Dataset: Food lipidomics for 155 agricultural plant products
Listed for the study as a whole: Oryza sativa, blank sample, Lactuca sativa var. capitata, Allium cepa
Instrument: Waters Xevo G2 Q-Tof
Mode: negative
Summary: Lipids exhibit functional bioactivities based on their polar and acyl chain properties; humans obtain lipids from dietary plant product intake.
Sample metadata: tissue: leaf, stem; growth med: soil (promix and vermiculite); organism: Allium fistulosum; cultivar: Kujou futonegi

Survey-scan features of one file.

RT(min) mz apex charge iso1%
1.02 178.975 4.0e2 - -
1.03 223.840 2.6e2 - -
1.03 263.891 2.0e2 - -
1.03 305.941 3.5e2 - -
1.03 100.933 4.7e2 - -
1.03 360.269 4.1e2 - -
1.03 197.805 3.3e2 - -
1.03 324.711 2.8e2 - -
1.03 318.719 2.0e2 - -
1.04 199.806 2.0e2 - -
1.04 255.827 3.5e2 - -
1.05 261.894 4.4e2 - -
1.05 137.009 2.9e2 - -
1.05 252.999 3.9e2 - -
1.05 298.999 2.5e2 - -
1.06 206.972 3.7e2 - -
1.06 299.859 3.7e2 - -
1.06 187.863 2.0e2 - -
1.06 162.840 4.9e2 - -
1.07 671.477 3.5e2 - -
1.07 132.868 3.0e2 - -
1.07 670.448 3.8e2 - -
1.07 913.465 2.7e2 - -
1.09 142.881 3.3e2 - -
1.10 162.836 3.9e2 - -
1.10 160.840 3.2e2 - -
1.10 914.491 3.0e2 - -
1.10 195.812 2.6e2 - -
1.10 197.811 3.7e2 - -
1.10 299.867 2.1e2 - -
1.10 197.806 5.1e2 - -
1.10 144.879 2.9e2 - -
1.10 132.865 2.1e2 - -
1.11 309.173 2.9e2 - -
1.11 100.932 6.0e2 - -
1.11 178.978 3.7e2 - -
1.11 125.872 2.5e2 - -
1.12 195.818 7.0e2 - -
1.12 783.425 2.0e2 - -
1.13 305.934 4.5e2 - -
